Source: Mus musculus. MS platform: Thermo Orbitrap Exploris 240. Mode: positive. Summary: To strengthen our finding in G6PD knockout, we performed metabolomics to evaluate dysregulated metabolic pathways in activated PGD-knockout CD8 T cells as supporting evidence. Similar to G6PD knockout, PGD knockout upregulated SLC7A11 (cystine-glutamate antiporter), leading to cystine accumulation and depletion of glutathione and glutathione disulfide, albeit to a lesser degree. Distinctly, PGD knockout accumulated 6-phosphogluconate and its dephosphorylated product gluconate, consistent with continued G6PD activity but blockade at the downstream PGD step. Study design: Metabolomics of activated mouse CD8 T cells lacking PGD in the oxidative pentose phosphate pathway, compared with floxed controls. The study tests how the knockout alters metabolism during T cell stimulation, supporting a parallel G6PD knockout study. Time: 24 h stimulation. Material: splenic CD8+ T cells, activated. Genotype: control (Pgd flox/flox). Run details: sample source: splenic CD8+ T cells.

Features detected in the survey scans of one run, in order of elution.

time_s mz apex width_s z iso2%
282 223.191 1.1e5 33 - -
282 327.201 1.1e5 33 - -
282 143.154 1.1e5 24 - -
282 251.223 8.0e4 33 - -
282 125.107 6.6e4 31 - -
282 144.138 6.1e4 30 - -
287 476.305 8.2e4 24 1 -
289 211.107 1.5e5 27 - -
292 185.165 5.3e5 9 - -
292 184.181 5.1e5 9 - -
294 127.050 1.3e5 25 - -
294 227.656 1.2e5 8 - -
294 227.659 5.6e4 8 - -
295 520.332 5.5e4 21 1 -
302 188.128 4.3e5 33 1 -
303 267.145 1.2e5 30 1 -
305 178.159 6.4e5 20 - -
305 564.358 3.8e4 23 1 -
323 178.159 6.6e5 19 - -
326 202.078 6.0e5 34 - -
327 167.154 5.9e5 55 - -
327 184.181 5.9e5 53 - -
327 716.026 7.6e4 78 - -
327 211.199 7.0e4 44 - -
327 876.559 4.7e4 54 - -
327 714.030 4.0e4 68 - -
328 718.022 9.0e4 79 - -
328 715.046 5.4e4 23 - -
332 136.112 4.5e5 55 - -
334 178.159 6.8e5 16 - -
334 701.560 1.5e5 28 1 -
334 705.582 7.3e4 33 - -
334 720.020 7.2e4 79 - -
336 152.071 5.6e5 45 1 -
338 202.078 6.0e5 20 - -
338 229.082 3.9e4 36 - -
340 137.046 5.9e4 38 - -
343 251.077 1.2e5 43 - -
344 713.034 4.9e4 35 - -
345 125.107 7.3e4 41 - -
347 689.559 3.8e4 33 - -
349 177.043 3.3e5 25 - -
349 242.284 5.2e4 56 - -
351 130.159 5.1e5 20 - -
356 675.544 4.7e4 32 1 -
357 202.078 5.9e5 10 - -
361 130.159 6.0e5 10 - -
361 136.112 4.4e5 10 - -
361 177.043 3.8e5 10 - -
361 208.154 4.4e4 43 - -
367 202.078 6.0e5 13 - -
369 130.159 6.1e5 13 - -
369 170.084 4.3e4 10 - -
371 132.102 3.4e5 23 - -
372 167.154 5.3e5 49 - -
372 184.181 4.5e5 48 - -
374 136.112 4.5e5 13 - -
374 179.041 4.4e5 41 - -
374 177.044 4.4e5 13 - -
379 130.159 6.0e5 8 - -
379 168.096 8.0e4 35 - -
381 202.078 5.9e5 8 - -
381 177.044 5.0e5 8 - -
381 136.112 4.9e5 8 - -
387 177.043 5.7e5 6 - -
387 132.102 3.1e5 74 - -
390 178.159 7.0e5 59 - -
390 136.112 4.9e5 27 - -
390 227.657 2.1e5 5 - -
394 185.165 4.6e5 28 - -
401 177.043 7.1e5 13 - -
402 175.086 5.8e4 14 - -
403 713.034 8.6e4 38 - -
404 186.185 5.6e4 18 - -
407 123.092 1.1e5 26 - -
407 715.031 7.8e4 38 - -
407 225.034 6.0e4 18 - -
407 782.570 4.8e4 7 1 -
407 810.602 4.6e4 7 1 -
407 786.601 4.6e4 6 1 -
407 170.154 4.5e4 20 - -
407 784.587 4.4e4 6 1 -
407 260.071 4.3e4 16 - -
408 760.586 1.4e5 7 1 -
408 191.073 6.6e4 10 - -
408 734.571 6.3e4 6 1 -
408 758.570 5.6e4 6 1 -
408 732.555 5.3e4 6 1 -
409 189.058 5.5e5 12 1 -
409 165.021 9.4e4 11 - -
409 218.092 8.4e4 9 - -
409 224.095 6.8e4 11 - -
409 904.591 4.9e4 4 - -
409 706.540 4.9e4 5 - -
410 836.545 6.8e4 8 1 -
410 309.126 5.8e4 4 - -
410 838.559 4.7e4 8 1 -
410 812.545 4.2e4 8 1 -
410 814.561 3.9e4 8 1 -
411 450.322 6.0e5 4 1 -
411 510.356 4.4e5 5 1 -
411 307.111 4.4e5 5 1 -
411 480.309 4.3e5 4 - -
411 162.058 3.0e5 9 - -
411 438.298 2.4e5 4 - -
411 550.387 1.9e5 4 - -
411 502.293 1.6e5 5 - -
411 533.326 1.4e5 3 - -
411 686.232 1.3e5 4 1 -
411 544.340 1.2e5 4 - -
411 480.345 1.1e5 6 1 -
411 703.576 1.1e5 6 1 -
411 467.348 1.1e5 4 - -
411 572.372 9.3e4 4 - -
411 548.372 9.3e4 4 - -
411 202.216 8.5e4 4 - -
411 244.190 8.3e4 4 - -
411 546.356 7.9e4 4 - -
411 538.164 7.4e4 4 - -
411 683.185 6.9e4 4 - -
411 200.237 6.4e4 7 - -
411 526.293 6.3e4 4 - -
411 466.329 5.9e4 9 - -
411 162.066 4.6e4 4 - -
411 977.324 4.4e4 5 - -
411 762.528 4.3e4 7 - -
411 790.560 4.2e4 7 1 -
411 658.067 3.9e4 18 - -
411 254.222 3.8e4 26 - -
412 312.363 4.7e5 4 - -
412 284.331 3.0e5 4 - -
412 583.324 2.6e5 4 1 -
412 482.360 2.6e5 4 - -
412 494.324 2.4e5 4 1 -
412 468.309 2.4e5 4 - -
412 393.240 2.3e5 5 1 -
412 343.295 1.9e5 4 - -
412 437.266 1.9e5 5 1 -
412 510.136 1.5e5 5 - -
412 428.277 1.4e5 5 1 -
412 352.132 1.4e5 4 - -
412 419.256 1.1e5 5 - -
412 508.376 1.1e5 4 - -
412 581.309 8.8e4 4 - -
412 510.392 8.2e4 4 - -
412 715.039 7.4e4 10 - -
412 452.277 6.6e4 4 - -
412 713.106 6.1e4 56 - -
412 476.277 6.0e4 5 - -
412 227.658 5.8e4 7 - -
412 459.250 5.1e4 4 - -
412 711.109 4.8e4 53 - -
412 421.271 4.6e4 5 - -
412 426.261 4.4e4 4 - -
412 435.251 4.4e4 5 - -
412 478.293 4.2e4 4 - -
413 133.086 3.9e5 27 - -
413 180.065 3.1e5 6 - -
413 311.548 2.2e5 46 - -
413 312.547 2.2e5 42 - -
413 202.086 1.2e5 5 - -
413 555.293 8.2e4 5 - -
413 471.556 6.6e4 16 - -
413 472.555 6.1e4 30 - -
413 346.131 5.5e4 6 - -
413 660.064 4.1e4 19 - -
413 608.057 4.0e4 23 3 -
413 470.558 4.0e4 18 - -
414 388.254 6.6e5 8 1 -
414 151.096 5.6e5 40 1 -
414 305.157 4.4e5 9 1 -
414 237.196 3.8e5 6 1 -
414 432.280 2.7e5 6 1 -
414 327.201 2.5e5 8 1 -
414 232.044 1.8e5 15 - -
414 313.545 1.5e5 41 - -
414 310.550 1.3e5 43 - -
414 476.307 1.3e5 6 1 -
414 177.112 1.3e5 12 - -
414 230.047 1.2e5 15 - -
414 212.149 1.1e5 18 - -
414 349.183 1.1e5 8 1 -
414 605.062 9.5e4 27 - -
414 520.332 7.6e4 5 - -
414 713.108 7.3e4 16 - -
414 449.192 6.3e4 6 - -
414 182.190 6.1e4 11 - -
414 564.359 5.1e4 6 - -
414 168.123 4.6e4 23 - -
414 715.104 4.6e4 46 - -
414 286.045 4.3e4 30 - -
414 711.005 3.9e4 15 - -
416 141.067 2.6e5 15 - -
416 444.056 1.8e5 28 - -
416 713.034 1.3e5 12 - -
416 389.056 6.8e4 21 - -
416 873.575 6.3e4 29 - -
416 314.544 5.5e4 48 - -
416 196.067 5.5e4 15 - -
416 603.065 5.1e4 20 - -
416 253.227 4.4e4 33 - -
416 450.048 4.4e4 20 - -
416 195.117 4.1e4 10 - -
417 339.049 3.2e5 23 - -
417 446.054 2.3e5 27 1 59
417 497.059 1.3e5 39 - -
417 711.038 1.3e5 12 - -
417 717.043 1.0e5 10 - -
417 503.051 6.4e4 28 - -
417 227.659 4.9e4 10 - -
418 342.044 4.3e5 16 - -
418 283.050 3.7e5 16 - -
418 148.043 3.3e5 10 - -
418 499.056 1.9e5 29 1 79
418 143.064 1.5e5 16 1 14
418 126.037 1.2e5 15 - -
418 445.055 1.1e5 16 - -
418 607.059 1.0e5 25 - -
418 417.555 8.9e4 19 - -
418 442.059 5.5e4 15 - -
418 473.554 5.3e4 27 - -
418 553.557 5.1e4 18 - -
418 609.056 5.1e4 32 1 41
418 394.048 4.8e4 21 - -
419 553.059 7.1e5 15 - -
419 721.055 6.7e5 36 - -
419 552.060 6.6e5 16 - -
419 285.047 6.5e5 15 - -
419 336.053 6.2e5 15 - -
419 554.057 5.8e5 15 - -
419 873.076 5.0e5 14 - -
419 874.074 4.6e5 28 - -
419 875.072 4.4e5 13 1 39
419 287.044 4.1e5 15 - -
419 872.077 4.0e5 13 - -
419 555.056 3.5e5 16 1 19
419 550.063 2.6e5 16 - -
419 871.078 2.5e5 31 - -
419 393.050 2.1e5 22 - -
419 391.053 2.1e5 20 - -
419 124.040 2.0e5 15 - -
419 337.052 1.7e5 23 - -
419 723.052 1.5e5 34 - -
419 870.080 1.4e5 32 - -
419 364.552 1.3e5 18 - -
419 289.041 1.2e5 15 - -
419 418.553 1.1e5 21 - -
419 419.552 1.1e5 18 - -
419 395.047 1.1e5 20 - -
419 344.041 1.0e5 15 - -
419 392.052 9.2e4 15 - -
419 714.565 9.0e4 14 1 45
419 420.550 8.5e4 15 - -
419 713.566 8.4e4 14 - -
419 712.568 8.3e4 13 - -
419 234.041 7.7e4 15 - -
419 150.112 7.5e4 10 - -
419 711.570 7.1e4 13 - -
419 183.034 7.0e4 15 - -
419 874.573 6.8e4 26 1 58
419 363.553 6.6e4 16 - -
419 606.061 6.3e4 23 - -
419 552.559 5.7e4 15 - -
419 194.070 5.7e4 15 - -
419 872.576 5.6e4 12 - -
419 554.556 5.2e4 15 1 33
419 495.063 4.9e4 27 - -
419 551.560 4.2e4 16 - -
419 871.579 3.9e4 13 - -
420 551.062 4.8e5 15 - -
420 365.550 1.4e5 23 - -
420 715.031 1.3e5 10 - -
420 341.045 1.2e5 25 - -
420 366.549 1.0e5 23 - -
420 549.065 7.6e4 15 - -
420 367.547 6.7e4 22 - -
420 869.082 6.0e4 14 - -
420 124.087 4.7e4 19 - -
420 302.196 3.8e4 11 - -
420 126.022 3.8e4 13 - -
420 416.556 3.8e4 20 - -
421 545.207 1.1e5 12 1 -
421 421.549 4.3e4 19 - -
422 183.996 5.7e4 20 - -
423 202.078 6.5e5 52 - -
423 353.117 2.9e5 22 1 -
424 135.102 2.2e5 66 1 -
424 171.043 1.7e5 11 - -
424 181.999 5.3e4 20 - -
424 140.143 3.9e4 9 - -
425 154.017 9.9e4 11 - -
425 722.018 4.4e4 24 - -
425 482.141 4.1e4 13 1 -
429 136.061 4.9e4 6 - -
429 510.169 4.4e4 14 1 -
430 263.096 5.8e5 8 1 3
430 173.078 1.6e5 46 - -
430 550.161 7.2e4 8 1 -
432 176.164 8.0e4 10 - -
432 195.126 6.6e4 8 - -
432 268.104 4.3e4 12 - -
433 327.201 2.2e5 20 - -
433 146.117 4.4e4 7 - -
435 152.022 1.5e5 15 - -
435 194.006 5.4e4 12 - -
437 172.119 4.2e5 15 1 -
437 249.107 2.7e5 12 1 -
437 371.167 8.3e4 12 1 -
437 228.123 4.2e4 12 - -
440 157.084 5.4e5 17 - -
440 144.982 2.7e5 14 - -
440 392.246 1.8e5 193 - -
440 166.072 1.0e5 10 - -
440 149.023 6.8e4 56 - -
440 192.138 4.2e4 15 - -
444 274.106 2.0e5 25 1 32
444 260.185 1.1e5 13 1 -
445 151.096 3.5e5 14 - -
445 200.996 7.4e4 23 - -
445 253.175 4.5e4 35 - -
445 231.047 4.0e4 13 - -
447 128.953 1.8e5 10 - -
449 256.175 1.6e5 25 - -
450 139.123 3.1e5 26 - -
452 203.015 3.0e5 5 - -
452 146.027 5.4e4 20 - -
453 181.033 3.2e5 4 - -
455 161.038 3.2e5 9 - -
455 186.185 2.4e5 12 1 -
455 260.973 4.8e4 16 - -
456 348.176 1.1e5 18 - -
458 122.096 2.9e5 12 - -
458 290.123 1.6e5 16 1 -
458 238.992 5.3e4 13 - -
458 312.105 5.3e4 15 1 -
458 239.001 4.8e4 21 - -
459 203.015 7.0e5 12 1 -
459 202.078 4.9e5 12 - -
459 361.059 2.0e5 10 1 -
459 383.041 1.9e5 12 1 -
459 159.051 1.6e5 10 - -
459 197.006 4.6e4 9 - -
460 161.038 3.8e5 7 - -
460 218.989 8.2e4 13 - -
462 144.982 5.8e5 16 - -
462 132.102 3.4e5 19 - -
462 146.980 2.5e5 24 - -
463 195.126 5.7e4 9 - -
466 137.068 3.2e5 6 - -
466 187.144 1.9e5 17 1 -
466 128.953 1.7e5 6 - -
466 189.073 4.2e4 17 - -
469 146.980 2.9e5 9 - -
470 161.038 5.6e5 9 1 2
470 216.113 7.3e4 9 1 6
470 508.290 5.1e4 7 1 -
470 294.227 4.9e4 17 1 -
473 286.151 3.7e5 17 1 -
473 250.080 1.4e5 16 1 -
473 228.098 1.2e5 13 - -
473 455.188 4.6e4 10 1 -
476 326.056 3.9e4 17 - -
478 137.069 4.8e5 17 1 -
479 128.953 2.4e5 23 - -
480 179.035 2.4e5 20 - -
480 144.927 5.1e4 27 - -
482 145.047 1.0e5 17 - -
483 247.173 8.5e4 20 - -
484 324.183 7.4e4 77 - -
484 235.913 4.8e4 51 - -
485 146.980 3.3e5 28 - -
485 265.071 1.5e5 9 - -
485 353.101 6.6e4 6 - -
485 233.914 5.3e4 46 - -
486 122.081 1.1e5 53 - -
486 419.062 1.1e5 16 1 -
486 123.964 5.0e4 17 - -
487 258.054 6.9e4 14 - -
487 131.118 4.0e4 16 - -
489 339.133 4.2e5 12 - -
489 180.138 8.1e4 12 - -
489 146.117 5.8e4 14 - -
489 281.080 4.0e4 11 - -
490 305.163 4.2e5 11 1 -
490 186.221 1.3e5 18 1 -
490 348.177 9.6e4 19 - -
490 304.166 9.1e4 10 - -
490 395.195 6.5e4 27 - -
490 294.173 6.2e4 39 - -
490 310.168 5.3e4 37 - -
490 272.138 4.7e4 16 - -
490 351.159 3.9e4 19 - -
491 122.096 3.5e5 124 - -
491 210.196 1.9e5 14 1 -
491 178.159 1.5e5 14 - -
491 182.165 1.3e5 19 - -
491 379.070 1.1e5 17 1 -
491 335.095 8.6e4 15 1 -
491 212.149 8.4e4 15 - -
491 207.159 5.1e4 18 - -
